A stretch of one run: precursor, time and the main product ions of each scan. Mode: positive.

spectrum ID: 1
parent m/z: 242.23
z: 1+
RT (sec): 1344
#mz|RelativeIntensity
223.9961|999
214.0096|230
225.1258|206
196.0925|144
200.1184|85
199.1335|80
210.2063|80
197.0671|76
215.1382|68
182.9721|64
171.8308|58
198.1432|58
201.0024|50
206.2202|44
147.0577|43
170.9154|41
168.1055|40

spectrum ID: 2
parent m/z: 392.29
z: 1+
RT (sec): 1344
#mz|RelativeIntensity
374.1783|999
375.1469|368
149.0456|204
347.1889|155
356.1050|136
378.2737|92
355.2581|86
150.0299|85
334.1803|80
360.1882|75
279.7851|75
348.1712|69
383.1703|59
278.8470|58
363.9223|52
346.0923|52
220.2041|51
321.0626|50
303.1457|50
275.9617|49
331.2426|46
304.2688|46

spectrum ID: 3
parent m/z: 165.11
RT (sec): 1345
#mz|RelativeIntensity
123.9962|999
148.0316|924
147.0303|243
109.0563|151
82.9725|130
107.0005|112
123.0014|95
122.1389|94
136.8437|60
150.0992|46
119.0565|43

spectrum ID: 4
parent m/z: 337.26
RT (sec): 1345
#mz|RelativeIntensity
319.1348|999
320.1432|142
301.2099|121
309.2579|79
277.1071|73
291.2062|65
290.6975|48
291.9374|46

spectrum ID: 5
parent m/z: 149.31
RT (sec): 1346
#mz|RelativeIntensity
120.8691|999
107.9339|639
107.1047|332
133.1662|318
131.0736|299
81.0063|187
131.8925|140
109.0882|97
122.1522|94

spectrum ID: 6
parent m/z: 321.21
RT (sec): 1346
#mz|RelativeIntensity
303.1069|999
285.1559|180
304.1692|172
275.1870|155
277.0680|78
289.0712|70
261.0052|67
219.2285|66
279.1989|60
293.1602|45
247.1881|42
215.1651|42

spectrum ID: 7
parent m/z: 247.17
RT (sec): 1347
#mz|RelativeIntensity
229.0978|999
177.0340|494
201.1142|213
124.0058|192
204.9687|163
219.1059|146
187.1545|129
230.1973|101
121.0091|97
203.0603|95
188.0939|71
176.0744|69
163.0399|65
189.0786|65
168.8477|52
149.0782|44
106.9287|43
104.9321|42

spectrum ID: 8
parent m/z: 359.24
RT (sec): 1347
#mz|RelativeIntensity
341.1515|999
342.1653|192
313.1864|154
300.2433|124
299.2177|91
315.2411|88
316.1185|82
314.0545|71
323.1172|70
330.0241|68
301.3013|61
295.3043|54
289.0539|54
312.3413|52
245.0682|52
251.2606|49
287.0460|46
323.8698|44
303.2406|41

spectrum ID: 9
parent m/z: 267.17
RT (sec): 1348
#mz|RelativeIntensity
249.0614|999
98.8571|219
154.8513|207
231.1485|127
221.2071|119
187.2194|114
249.9212|103
206.9901|96
239.1564|64
225.1709|59
223.2598|57
193.0813|56
235.2107|46
151.1847|46
129.0104|41
181.1911|40
197.1751|40

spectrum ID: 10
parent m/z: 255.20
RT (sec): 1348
#mz|RelativeIntensity
237.0077|999
255.1978|264
218.9703|176
238.1246|146
209.0486|131
195.1075|94
199.2122|93
227.1303|90
213.1441|84
165.1265|59
210.1357|57
214.2146|50
168.1321|44

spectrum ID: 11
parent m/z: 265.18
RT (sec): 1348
#mz|RelativeIntensity
247.1159|999
237.1087|166
219.0052|137
223.0721|121
248.1525|107
191.1407|87
250.1445|87
221.1378|82
209.1726|80
229.1793|77
219.9643|64
222.0059|63
233.0002|63
233.9491|52
204.9856|47
163.1258|40

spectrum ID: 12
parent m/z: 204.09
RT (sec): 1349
#mz|RelativeIntensity
186.0027|999
125.9458|672
168.0030|364
137.9956|101
162.1394|88
143.9675|63
187.1051|49
163.0968|41

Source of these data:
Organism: Spheciospongia vesparium
Acquired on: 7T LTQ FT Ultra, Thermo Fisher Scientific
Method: reverse phase LC, positive ESI, FT-ICR
Treatment: inhalant reef water
Material: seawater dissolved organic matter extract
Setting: near-shore hard bottom reef
Data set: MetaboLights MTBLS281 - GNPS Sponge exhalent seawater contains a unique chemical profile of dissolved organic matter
